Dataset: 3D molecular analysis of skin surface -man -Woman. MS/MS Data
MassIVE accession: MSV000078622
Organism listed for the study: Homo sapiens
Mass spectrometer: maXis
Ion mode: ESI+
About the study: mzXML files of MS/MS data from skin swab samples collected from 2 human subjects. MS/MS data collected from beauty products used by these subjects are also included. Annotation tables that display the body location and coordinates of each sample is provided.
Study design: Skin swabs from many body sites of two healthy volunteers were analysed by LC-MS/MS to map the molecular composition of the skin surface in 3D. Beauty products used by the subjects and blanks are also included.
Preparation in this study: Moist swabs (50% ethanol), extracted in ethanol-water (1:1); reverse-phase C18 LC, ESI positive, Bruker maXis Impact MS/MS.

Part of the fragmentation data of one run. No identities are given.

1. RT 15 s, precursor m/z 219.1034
101.006   372
114.003   283
115.106   290
120.027   303
131.023   331
136.001   338
141.009   255
146.015   324
150.018   276
150.040   1000
151.975   241
154.040   255
158.034   283
158.054   290
160.022   255
161.017   317
172.025   255
177.037   662
179.069   262
180.013   345
182.095   241
188.013   352
190.009   234
192.061   290
195.047   234
199.084   234
200.059   890
200.141   255
201.118   297
202.113   248
202.155   324
203.090   234
204.200   324
208.028   317
208.051   276
217.137   248

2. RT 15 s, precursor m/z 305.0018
100.060   313
106.969   331
112.913   390
114.915   331
122.943   407
128.028   373
149.919   280
151.982   263
157.112   424
166.019   246
168.017   475
174.971   356
177.091   466
180.058   288
189.168   305
193.066   297
199.022   246
200.026   1000
200.079   331
203.967   365
212.016   415
223.067   424
227.085   331
227.160   297
228.006   186
230.048   365
231.987   347
247.021   356
247.055   356
247.083   347
247.970   288
258.081   415
265.081   568
279.027   475
283.080   652
303.176   313

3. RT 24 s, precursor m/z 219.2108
117.964   397
128.973   229
129.172   298
130.067   405
131.001   214
132.044   336
132.103   1000
139.015   252
141.059   321
154.859   321
156.950   351
173.124   374
175.085   252
179.046   336
181.070   221
199.128   359
199.178   183
201.121   298
201.954   206
202.126   321
204.105   122
217.101   710

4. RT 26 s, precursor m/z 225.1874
85.100   271
89.940   265
105.072   219
107.086   245
113.939   219
120.082   1000
120.113   318
121.079   292
138.078   358
141.960   318
142.965   106
153.000   391
153.042   53
158.001   252
160.976   298
166.087   344
168.951   212
182.984   252
184.013   265
186.988   159
196.096   278
200.960   285
201.022   298
206.915   298
223.115   324

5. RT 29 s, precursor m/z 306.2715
132.110   455
134.949   404
143.007   354
144.855   222
157.087   869
175.070   616
177.911   374
193.860   333
195.976   374
201.120   444
219.006   515
219.138   485
223.115   616
227.910   444
228.962   495
230.948   313
235.014   414
240.925   364
245.034   444
252.891   293
267.115   323
270.146   849
277.900   515
286.119   364
288.155   1000

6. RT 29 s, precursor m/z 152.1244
102.051   1000
114.941   717
117.091   700
128.024   833
132.000   667
133.035   567
135.100   767

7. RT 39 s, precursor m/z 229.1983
100.929   616
113.945   700
118.084   817
133.102   817
139.076   983
139.125   233
140.964   850
163.935   833
174.904   633
180.909   667
188.982   583
204.965   616
220.106   1000
226.953   783
227.178   250

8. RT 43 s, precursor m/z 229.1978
81.870   91
100.970   600
103.973   945
105.936   763
113.964   691
114.963   636
116.070   727
132.098   691
138.087   473
145.932   291
155.999   836
174.898   945
176.970   672
179.877   563
183.111   981
183.134   872
186.923   745
186.954   763
187.963   491
187.988   763
190.967   1000
191.920   600
193.060   582
197.078   363
197.206   236
209.159   363
212.141   800
214.003   872
227.078   891

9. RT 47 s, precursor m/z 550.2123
188.064   495
282.887   326
291.023   379
312.900   274
371.094   274
371.984   379
382.903   495
484.887   326
498.537   526
509.843   295
510.819   389
526.991   1000
534.869   453
538.492   695
538.986   453

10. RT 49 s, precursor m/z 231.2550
113.988   372
118.085   106
125.983   211
141.953   167
144.959   239
146.045   189
158.961   206
165.975   239
172.014   156
178.993   67
179.232   144
179.968   278
183.116   389
184.113   278
186.787   50
187.936   311
188.040   267
188.979   217
189.185   156
190.962   1000
192.949   228
192.980   111
195.100   167
201.965   355
207.966   194
210.043   311
211.105   211
213.977   156
223.960   211
229.126   200

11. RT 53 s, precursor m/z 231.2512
100.968   294
117.934   247
118.090   322
137.019   301
146.957   212
153.963   219
155.027   294
158.933   377
158.958   274
161.959   247
162.966   329
168.111   356
174.993   288
183.114   1000
184.929   164
190.067   288
192.977   219
194.150   253
203.966   158
211.102   247
212.887   315
213.930   192
214.994   205
220.888   116
229.068   89
229.118   301
229.152   404

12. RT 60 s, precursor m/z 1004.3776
593.699   145
600.915   156
668.977   92
724.834   104
792.798   220
802.451   220
819.721   202
833.294   272
850.758   220
864.778   254
881.403   162
889.899   185
898.866   173
911.814   150
921.996   116
923.144   393
943.781   145
944.002   1000
944.062   133
945.004   208
969.806   277
995.626   116

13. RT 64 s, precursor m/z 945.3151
293.209   386
456.132   704
470.072   114
527.848   796
527.963   932
536.933   886
586.041   568
621.961   932
671.017   636
742.244   1000
743.171   750
767.779   364
800.789   772
857.113   772

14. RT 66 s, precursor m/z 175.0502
100.037   300
106.993   369
113.924   392
115.038   269
116.987   323
130.037   231
132.002   685
133.010   292
144.958   423
146.959   400
158.002   1000
158.957   300
173.075   346
173.122   261
173.156   269

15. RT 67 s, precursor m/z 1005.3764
283.161   117
319.224   312
322.024   97
338.811   364
541.608   156
546.867   188
602.687   32
774.142   214
777.833   84
810.400   175
830.941   240
866.984   169
870.292   234
909.065   162
922.013   162
927.350   208
937.111   104
941.880   130
943.896   91
943.984   1000
944.300   91
944.998   227
947.194   45
952.320   78
956.665   130

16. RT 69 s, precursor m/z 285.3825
78.916   96
101.916   1000
113.062   808
115.074   731
126.138   866
130.983   846
172.967   943
183.102   731
191.970   654
226.067   654
226.941   808
227.922   442
239.002   731
242.934   577
244.944   943
247.232   231
260.998   673
265.018   750
267.095   577
267.847   462
270.125   750
283.108   769

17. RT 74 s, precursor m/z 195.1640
98.930   434
118.120   222
125.963   273
129.983   465
149.837   172
151.961   424
152.958   394
154.948   384
164.982   444
169.974   1000
170.971   434
192.974   444
193.124   465

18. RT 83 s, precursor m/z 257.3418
95.084   714
103.077   1000
138.846   531
171.060   694
172.899   837
209.960   816
211.025   674
214.939   898
215.934   735
228.951   878
229.068   674
235.029   898
235.167   878
235.286   653
237.221   694
239.147   919
252.164   755

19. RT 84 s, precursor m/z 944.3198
463.444   1000
528.534   507
627.815   394
700.383   549
735.355   676
834.352   253
842.966   338
851.798   521

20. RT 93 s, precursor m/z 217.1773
84.066   667
152.968   825
154.841   597
157.087   737
174.940   562
174.996   632
176.935   579
183.013   719
186.985   298
192.944   1000
215.096   772

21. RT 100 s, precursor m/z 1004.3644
367.295   29
716.208   168
782.250   168
825.937   202
926.932   208
934.677   202
943.992   1000
944.068   202
944.171   249
944.989   347
961.589   75
971.485   133
983.522   58
986.269   185

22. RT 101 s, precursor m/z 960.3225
204.817   120
239.965   1000
376.893   560
531.369   600
581.565   780
694.026   520
717.391   300
847.575   640
957.977   420
958.809   280

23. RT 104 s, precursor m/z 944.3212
430.875   326
480.935   898
515.990   714
553.850   673
586.821   1000
592.101   429
628.353   551
653.293   510
685.447   694
720.048   510
755.042   836
768.297   612
774.752   938
787.563   734
801.911   796
822.660   388
822.983   979
871.291   632
881.008   265
936.674   429

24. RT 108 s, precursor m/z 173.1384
114.032   100
115.006   800
115.040   960
116.975   1000
124.947   980
130.965   920
131.930   740
134.933   600
153.949   340
157.922   780
158.007   800

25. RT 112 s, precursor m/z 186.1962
100.931   316
101.953   122
110.981   204
111.013   71
113.960   306
128.939   449
131.978   449
144.001   571
145.104   1000
145.930   490
146.929   388
147.110   388
147.968   306
161.914   439
163.127   357
170.013   418
170.054   347
172.915   255
174.901   439

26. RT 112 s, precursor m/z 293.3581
103.054   505
139.045   1000
147.049   368
155.084   790
156.005   631
160.134   926
165.048   463
166.085   337
169.047   253
170.909   379
179.073   358
199.148   53
202.092   453
207.072   442
218.874   547
221.037   463
223.100   316
237.185   337
237.871   432
245.888   305
251.041   400
252.740   316
252.990   547
255.226   389
265.972   474
272.888   505
278.092   242
283.909   379
286.883   400
291.096   421
291.223   316

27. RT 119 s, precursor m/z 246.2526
101.898   792
149.010   708
149.066   792
181.906   854
187.095   813
188.105   896
198.918   750
200.966   667
204.924   958
205.022   792
206.992   813
210.150   875
214.924   1000
221.940   708
229.969   729
243.107   1000

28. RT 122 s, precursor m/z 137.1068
105.078   673
121.086   1000
121.976   826
122.051   615
135.100   846

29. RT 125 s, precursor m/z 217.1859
109.103   944
110.962   648
130.997   703
131.982   685
135.044   611
158.921   648
161.007   222
165.988   241
175.942   741
176.021   852
176.999   1000
177.879   666
183.108   574
196.941   759
199.949   870
199.991   703
201.107   759
215.166   611

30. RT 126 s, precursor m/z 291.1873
77.889   134
81.898   150
105.031   127
119.048   150
123.045   647
124.048   180
125.050   173
127.042   141
135.044   141
139.040   1000
140.044   304
147.043   288
151.092   193
160.132   317
161.040   163
163.033   141
165.056   160
172.003   141
172.035   144
205.087   163
208.067   144
209.030   134
231.072   134
235.057   141
241.142   163
243.030   131
248.824   134
249.065   131
251.006   190
255.992   177
259.118   154
270.027   131
273.076   137
273.217   137
274.079   157
274.224   147
